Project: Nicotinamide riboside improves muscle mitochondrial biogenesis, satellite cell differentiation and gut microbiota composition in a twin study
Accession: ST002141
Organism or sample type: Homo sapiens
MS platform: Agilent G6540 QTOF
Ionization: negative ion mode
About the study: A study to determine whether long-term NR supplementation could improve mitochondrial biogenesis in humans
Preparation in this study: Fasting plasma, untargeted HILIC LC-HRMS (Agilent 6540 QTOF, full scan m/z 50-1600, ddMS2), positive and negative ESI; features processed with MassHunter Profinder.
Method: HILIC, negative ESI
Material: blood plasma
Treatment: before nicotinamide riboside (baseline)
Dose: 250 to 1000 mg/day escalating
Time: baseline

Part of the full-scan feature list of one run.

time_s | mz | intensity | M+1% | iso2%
185 | 466.998 | 9.5e2 | - | -
185 | 638.998 | 9.5e2 | - | -
185 | 113.990 | 8.9e2 | - | -
185 | 677.000 | 8.8e2 | - | -
185 | 607.005 | 8.6e2 | - | -
185 | 464.999 | 8.6e2 | - | -
185 | 557.000 | 8.6e2 | - | -
185 | 801.004 | 8.5e2 | - | -
185 | 647.006 | 8.4e2 | - | -
185 | 462.992 | 8.2e2 | - | -
185 | 764.998 | 8.1e2 | - | -
186 | 324.990 | 1.0e3 | - | -
186 | 248.962 | 1.0e3 | - | -
186 | 384.994 | 1.0e3 | - | -
186 | 256.987 | 9.4e2 | - | -
186 | 526.993 | 9.1e2 | - | -
186 | 738.996 | 8.3e2 | - | -
186 | 512.994 | 8.3e2 | - | -
186 | 350.994 | 1.1e3 | - | -
186 | 362.992 | 1.0e3 | - | -
186 | 594.996 | 9.1e2 | - | -
186 | 546.999 | 8.6e2 | - | -
186 | 478.993 | 8.4e2 | - | -
187 | 450.991 | 1.1e3 | - | -
187 | 368.986 | 1.0e3 | - | -
187 | 372.997 | 9.6e2 | - | -
187 | 550.995 | 9.6e2 | - | -
187 | 540.993 | 9.5e2 | - | -
187 | 400.993 | 9.3e2 | - | -
187 | 396.998 | 9.0e2 | - | -
187 | 499.000 | 8.8e2 | - | -
187 | 296.998 | 8.5e2 | - | -
187 | 631.001 | 8.5e2 | - | -
187 | 535.001 | 8.3e2 | - | -
187 | 338.990 | 8.2e2 | - | -
187 | 734.995 | 8.2e2 | - | -
187 | 406.991 | 1.1e3 | - | -
187 | 294.989 | 1.0e3 | - | -
187 | 506.995 | 9.7e2 | - | -
187 | 408.993 | 9.5e2 | - | -
187 | 1033.992 | 8.7e2 | - | -
188 | 438.997 | 1.1e3 | - | -
188 | 264.935 | 1.0e3 | - | -
188 | 500.998 | 1.0e3 | - | -
188 | 274.991 | 9.7e2 | - | -
188 | 567.006 | 9.1e2 | 49 | -
189 | 565.003 | 9.7e2 | - | -
189 | 300.992 | 9.2e2 | - | -
190 | 718.689 | 1.2e3 | - | -
190 | 1052.533 | 1.1e3 | 57 | -
190 | 1222.453 | 1.1e3 | 52 | 56
190 | 1136.494 | 1.1e3 | 48 | -
191 | 1220.456 | 8.9e2 | 73 | -
192 | 1390.378 | 1.2e3 | - | -
192 | 382.841 | 1.1e3 | - | -
193 | 466.803 | 8.2e2 | - | -
195 | 356.994 | 8.9e2 | - | -
195 | 403.001 | 8.0e2 | - | -
196 | 386.997 | 8.7e2 | - | -
197 | 1000.087 | 8.2e2 | - | -
197 | 780.287 | 8.6e2 | - | -
197 | 579.002 | 8.0e2 | - | -
197 | 338.992 | 7.9e2 | - | -
201 | 417.002 | 1.1e3 | - | -
202 | 324.987 | 1.2e3 | - | -
202 | 556.492 | 1.2e3 | - | -
202 | 775.005 | 9.7e2 | - | -
203 | 394.988 | 1.2e3 | - | -
203 | 396.992 | 1.0e3 | - | -
203 | 506.995 | 1.0e3 | - | -
203 | 533.004 | 1.0e3 | - | -
203 | 667.000 | 1.0e3 | - | -
203 | 511.000 | 9.8e2 | - | -
203 | 426.997 | 9.7e2 | - | -
203 | 648.997 | 9.0e2 | - | -
203 | 632.422 | 8.5e2 | - | -
203 | 498.998 | 1.2e3 | - | -
203 | 612.998 | 1.2e3 | - | -
203 | 589.003 | 1.1e3 | - | -
203 | 558.488 | 1.1e3 | - | -
203 | 540.994 | 1.1e3 | - | -
203 | 484.998 | 1.1e3 | - | -
203 | 474.991 | 9.8e2 | - | -
203 | 647.002 | 9.4e2 | - | -
203 | 677.004 | 9.0e2 | - | -
203 | 365.003 | 8.8e2 | - | -
203 | 256.767 | 8.4e2 | - | -
203 | 753.009 | 8.1e2 | - | -
204 | 458.992 | 1.3e3 | - | -
204 | 587.000 | 1.2e3 | - | -
204 | 436.995 | 1.2e3 | - | -
204 | 342.986 | 1.2e3 | - | -
204 | 634.999 | 1.1e3 | - | -
204 | 494.998 | 1.1e3 | - | -
204 | 448.997 | 1.1e3 | - | -
204 | 382.994 | 1.1e3 | - | -
204 | 444.992 | 1.0e3 | - | -
204 | 632.992 | 1.0e3 | - | -
204 | 298.995 | 9.8e2 | - | -
204 | 552.989 | 9.4e2 | - | -
204 | 572.992 | 9.4e2 | - | -
204 | 520.997 | 9.3e2 | - | -
204 | 338.998 | 9.3e2 | - | -
204 | 330.998 | 9.2e2 | - | -
204 | 654.994 | 9.0e2 | - | -
204 | 348.996 | 8.9e2 | - | -
204 | 378.996 | 8.8e2 | - | -
204 | 366.991 | 8.7e2 | - | -
204 | 627.000 | 8.6e2 | - | -
204 | 480.562 | 8.6e2 | - | -
204 | 737.005 | 8.4e2 | - | -
204 | 769.010 | 8.2e2 | - | -
204 | 594.996 | 8.0e2 | - | -
205 | 482.559 | 1.2e3 | - | -
205 | 1006.076 | 1.2e3 | - | -
205 | 480.998 | 1.2e3 | - | -
205 | 356.993 | 1.2e3 | - | -
205 | 456.996 | 1.2e3 | - | -
205 | 384.996 | 1.2e3 | - | -
205 | 342.992 | 1.1e3 | - | -
205 | 619.005 | 1.1e3 | - | -
205 | 423.003 | 1.1e3 | - | -
205 | 631.001 | 1.1e3 | - | -
205 | 728.999 | 1.1e3 | - | -
205 | 500.996 | 1.0e3 | - | -
205 | 583.002 | 1.0e3 | - | -
205 | 284.998 | 1.0e3 | - | -
205 | 651.000 | 1.0e3 | - | -
205 | 706.353 | 9.8e2 | - | -
205 | 624.998 | 9.6e2 | - | -
205 | 442.992 | 9.5e2 | - | -
205 | 773.014 | 9.4e2 | - | -
205 | 430.999 | 9.3e2 | - | -
205 | 492.992 | 9.2e2 | - | -
205 | 525.003 | 9.2e2 | - | -
205 | 855.002 | 9.1e2 | - | -
205 | 590.998 | 9.1e2 | - | -
205 | 641.000 | 9.0e2 | - | -
205 | 687.008 | 9.0e2 | - | -
205 | 721.001 | 8.8e2 | - | -
205 | 783.003 | 8.7e2 | - | -
205 | 701.005 | 8.7e2 | - | -
205 | 569.003 | 8.6e2 | - | -
205 | 661.005 | 8.5e2 | - | -
205 | 741.006 | 8.5e2 | - | -
205 | 352.995 | 8.4e2 | - | -
205 | 659.000 | 8.1e2 | - | -
205 | 891.009 | 7.9e2 | - | -
205 | 450.996 | 1.2e3 | - | -
205 | 420.995 | 1.2e3 | - | -
205 | 330.700 | 1.2e3 | - | -
205 | 376.994 | 1.1e3 | - | -
205 | 518.992 | 1.1e3 | - | -
205 | 352.988 | 1.1e3 | - | -
205 | 556.993 | 1.0e3 | - | -
205 | 471.000 | 9.6e2 | - | -
205 | 681.004 | 8.8e2 | - | -
205 | 730.995 | 8.7e2 | - | -
205 | 603.001 | 8.2e2 | - | -
206 | 518.999 | 1.2e3 | - | -
206 | 438.999 | 1.1e3 | - | -
206 | 675.001 | 1.1e3 | - | -
206 | 584.997 | 1.1e3 | - | -
206 | 564.998 | 1.1e3 | - | -
206 | 599.001 | 1.1e3 | - | -
206 | 668.999 | 1.1e3 | - | -
206 | 386.993 | 1.1e3 | - | -
206 | 719.002 | 1.0e3 | - | -
206 | 399.003 | 1.0e3 | - | -
206 | 534.997 | 1.0e3 | - | -
206 | 549.002 | 9.5e2 | - | -
206 | 317.004 | 9.4e2 | - | -
206 | 819.004 | 9.2e2 | - | -
206 | 629.001 | 9.1e2 | - | -
206 | 638.998 | 8.8e2 | - | -
206 | 633.002 | 8.8e2 | - | -
206 | 657.001 | 8.5e2 | - | -
206 | 212.997 | 8.4e2 | - | -
206 | 575.002 | 8.1e2 | - | -
206 | 515.000 | 1.2e3 | - | -
206 | 374.992 | 1.2e3 | - | -
206 | 476.994 | 1.2e3 | - | -
206 | 672.999 | 1.1e3 | - | -
206 | 478.996 | 1.1e3 | - | -
206 | 455.000 | 1.0e3 | - | -
206 | 617.000 | 9.8e2 | - | -
206 | 715.007 | 9.3e2 | - | -
206 | 702.998 | 9.0e2 | - | -
206 | 705.003 | 9.0e2 | - | -
206 | 835.006 | 8.8e2 | - | -
206 | 274.996 | 8.5e2 | - | -
206 | 320.994 | 8.3e2 | - | -
206 | 787.006 | 8.3e2 | - | -
206 | 670.997 | 8.2e2 | - | -
207 | 488.995 | 1.2e3 | - | -
207 | 528.999 | 1.1e3 | - | -
207 | 294.984 | 1.1e3 | - | -
207 | 314.995 | 1.0e3 | - | -
207 | 582.994 | 1.0e3 | - | -
207 | 486.998 | 1.0e3 | - | -
207 | 685.005 | 9.8e2 | - | -
207 | 645.000 | 9.8e2 | - | -
207 | 372.998 | 9.6e2 | - | -
207 | 593.000 | 9.2e2 | - | -
207 | 714.995 | 8.4e2 | - | -
207 | 839.003 | 8.3e2 | - | -
207 | 795.003 | 8.3e2 | - | -
208 | 468.997 | 1.3e3 | - | -
208 | 366.998 | 1.2e3 | - | -
208 | 424.994 | 1.2e3 | - | -
208 | 354.997 | 1.1e3 | - | -
208 | 404.994 | 1.1e3 | - | -
208 | 570.994 | 1.0e3 | - | -
208 | 733.007 | 9.8e2 | - | -
208 | 751.010 | 8.7e2 | - | -
208 | 725.008 | 8.5e2 | - | -
208 | 827.009 | 8.4e2 | - | -
208 | 610.996 | 8.1e2 | - | -
208 | 791.012 | 8.1e2 | - | -
208 | 416.997 | 1.2e3 | - | -
208 | 332.998 | 1.2e3 | - | -
208 | 566.998 | 1.1e3 | - | -
208 | 367.002 | 1.1e3 | - | -
208 | 508.992 | 1.1e3 | - | -
208 | 580.998 | 1.1e3 | - | -
208 | 463.005 | 1.1e3 | - | -
208 | 513.005 | 9.8e2 | - | -
208 | 700.992 | 9.2e2 | - | -
208 | 663.007 | 9.2e2 | - | -
208 | 460.993 | 8.5e2 | - | -
208 | 717.007 | 8.5e2 | - | -
209 | 558.995 | 1.0e3 | - | -
209 | 777.001 | 9.7e2 | - | -
209 | 687.000 | 9.1e2 | - | -
209 | 380.992 | 8.4e2 | - | -
209 | 384.991 | 1.2e3 | - | -
209 | 356.997 | 1.1e3 | - | -
209 | 420.992 | 1.1e3 | - | -
209 | 562.997 | 1.0e3 | - | -
209 | 228.992 | 9.9e2 | - | -
209 | 262.994 | 9.9e2 | - | -
209 | 697.000 | 9.8e2 | - | -
210 | 723.004 | 1.1e3 | - | -
210 | 594.997 | 1.0e3 | - | -
210 | 392.986 | 1.0e3 | - | -
210 | 614.993 | 9.3e2 | - | -
210 | 729.007 | 8.6e2 | - | -
210 | 767.007 | 8.1e2 | - | -
210 | 809.009 | 8.0e2 | - | -
211 | 604.997 | 1.2e3 | - | -
211 | 226.994 | 1.2e3 | - | -
211 | 428.996 | 9.4e2 | - | -
211 | 236.981 | 9.1e2 | - | -
211 | 707.004 | 8.3e2 | - | -
211 | 268.991 | 1.2e3 | - | -
211 | 316.995 | 1.2e3 | - | -
211 | 622.999 | 1.1e3 | - | -
211 | 532.997 | 8.9e2 | - | -
211 | 787.007 | 8.1e2 | - | -
212 | 530.998 | 1.1e3 | - | -
212 | 538.995 | 1.1e3 | - | -
212 | 374.989 | 1.1e3 | - | -
212 | 430.993 | 1.2e3 | - | -
212 | 294.985 | 1.2e3 | - | -
212 | 388.991 | 9.5e2 | - | -
213 | 352.991 | 8.8e2 | - | -
213 | 749.004 | 8.3e2 | - | -
213 | 763.012 | 8.3e2 | - | -
214 | 346.996 | 1.1e3 | - | -
214 | 160.842 | 1.1e3 | - | -
214 | 250.994 | 1.1e3 | - | -
214 | 475.000 | 1.2e3 | - | -
214 | 392.992 | 1.1e3 | - | -
214 | 694.998 | 1.0e3 | - | -
214 | 384.996 | 9.8e2 | - | -
214 | 560.997 | 9.4e2 | - | -
215 | 408.993 | 1.3e3 | - | -
215 | 422.999 | 1.2e3 | - | -
215 | 124.991 | 1.1e3 | - | -
215 | 426.991 | 1.0e3 | - | -
215 | 812.997 | 8.8e2 | - | -
215 | 716.998 | 8.6e2 | - | -
216 | 382.997 | 1.1e3 | - | -
216 | 500.991 | 1.1e3 | - | -
216 | 370.997 | 9.9e2 | - | -
216 | 739.006 | 9.5e2 | - | -
216 | 467.004 | 9.3e2 | - | -
216 | 536.992 | 8.6e2 | - | -
216 | 682.998 | 8.4e2 | - | -
216 | 372.998 | 1.0e3 | - | -
216 | 679.002 | 1.0e3 | - | -
216 | 745.001 | 9.4e2 | - | -
216 | 274.993 | 9.3e2 | - | -
216 | 462.995 | 8.8e2 | - | -
216 | 360.995 | 8.8e2 | - | -
216 | 396.991 | 8.6e2 | - | -
217 | 364.990 | 1.0e3 | - | -
217 | 256.987 | 9.3e2 | - | -
217 | 697.005 | 8.4e2 | - | -
217 | 596.999 | 1.2e3 | - | -
217 | 492.999 | 1.1e3 | - | -
217 | 424.989 | 1.1e3 | - | -
217 | 450.996 | 1.1e3 | - | -
217 | 498.994 | 9.7e2 | - | -
217 | 394.992 | 9.4e2 | - | -
217 | 769.007 | 8.7e2 | - | -
217 | 346.999 | 8.0e2 | - | -
218 | 446.994 | 1.2e3 | - | -
218 | 344.992 | 1.2e3 | - | -
218 | 336.988 | 1.1e3 | - | -
218 | 437.003 | 1.0e3 | - | -
218 | 497.000 | 9.9e2 | - | -
218 | 250.993 | 9.7e2 | - | -
218 | 713.003 | 9.5e2 | - | -
218 | 470.997 | 9.5e2 | - | -
218 | 187.038 | 8.5e2 | - | -
218 | 398.997 | 8.4e2 | - | -
218 | 658.998 | 8.3e2 | - | -
219 | 314.994 | 1.1e3 | - | -
219 | 479.002 | 9.3e2 | - | -
219 | 595.003 | 9.1e2 | - | -
219 | 660.998 | 8.1e2 | - | -
219 | 578.999 | 1.1e3 | - | -
219 | 388.996 | 1.0e3 | - | -
219 | 592.997 | 9.2e2 | - | -
219 | 288.991 | 8.7e2 | - | -
219 | 625.000 | 8.4e2 | - | -
219 | 785.005 | 8.0e2 | - | -
220 | 535.002 | 1.1e3 | - | -
220 | 574.994 | 1.0e3 | - | -
220 | 438.998 | 1.0e3 | - | -
220 | 426.996 | 9.1e2 | - | -
220 | 519.001 | 9.0e2 | - | -
220 | 304.994 | 9.0e2 | - | -
220 | 248.997 | 8.1e2 | - | -
220 | 637.003 | 1.2e3 | 34 | -
220 | 228.993 | 1.1e3 | - | -
220 | 489.002 | 9.8e2 | - | -
220 | 708.997 | 9.5e2 | - | -
220 | 292.988 | 9.4e2 | - | -
220 | 783.006 | 9.2e2 | - | -
220 | 270.983 | 8.9e2 | - | -
220 | 765.008 | 8.1e2 | - | -
221 | 400.996 | 1.2e3 | - | -
221 | 296.998 | 1.1e3 | - | -
221 | 583.000 | 1.0e3 | - | -
221 | 651.016 | 1.0e3 | - | -
221 | 320.996 | 9.5e2 | - | -
221 | 302.994 | 8.9e2 | - | -
221 | 254.990 | 8.3e2 | - | -
221 | 677.001 | 8.1e2 | - | -
222 | 556.997 | 1.2e3 | - | -
222 | 420.997 | 1.1e3 | - | -
222 | 643.000 | 9.4e2 | - | -
222 | 280.987 | 9.1e2 | - | -
222 | 405.000 | 8.2e2 | - | -
222 | 430.995 | 1.2e3 | - | -
222 | 344.988 | 1.1e3 | - | -
222 | 588.998 | 1.1e3 | - | -
222 | 567.005 | 9.3e2 | - | -
222 | 793.002 | 9.0e2 | - | -
222 | 831.005 | 8.6e2 | - | -
222 | 755.002 | 8.5e2 | - | -
222 | 474.997 | 8.0e2 | - | -
222 | 821.006 | 8.0e2 | - | -
223 | 316.991 | 1.1e3 | - | -
223 | 695.004 | 1.0e3 | - | -
223 | 536.998 | 9.8e2 | - | -
223 | 448.998 | 8.9e2 | - | -
223 | 761.001 | 8.6e2 | - | -
223 | 610.997 | 8.4e2 | - | -
223 | 835.008 | 8.1e2 | - | -
224 | 711.000 | 1.2e3 | - | -
224 | 553.005 | 1.1e3 | - | -
224 | 378.996 | 9.9e2 | - | -
224 | 524.997 | 9.1e2 | - | -
224 | 510.998 | 9.1e2 | - | -
224 | 496.995 | 8.7e2 | - | -
224 | 680.990 | 8.1e2 | - | -
224 | 306.998 | 1.3e3 | - | -
224 | 542.995 | 9.8e2 | - | -
224 | 546.998 | 9.7e2 | - | -
224 | 333.000 | 9.0e2 | - | -
224 | 707.009 | 7.9e2 | - | -
225 | 572.999 | 1.2e3 | - | -
225 | 348.993 | 1.0e3 | - | -
225 | 404.995 | 1.0e3 | - | -
225 | 392.995 | 9.2e2 | - | -
225 | 394.987 | 9.1e2 | - | -
225 | 370.991 | 8.2e2 | - | -
225 | 426.993 | 1.1e3 | - | -
225 | 226.996 | 1.0e3 | - | -
225 | 506.997 | 9.6e2 | - | -
225 | 661.000 | 9.6e2 | - | -
225 | 396.990 | 8.5e2 | - | -
225 | 811.006 | 8.0e2 | - | -
226 | 747.004 | 1.2e3 | - | -
226 | 338.996 | 1.2e3 | - | -
226 | 606.999 | 1.1e3 | - | -
226 | 366.996 | 1.0e3 | - | -
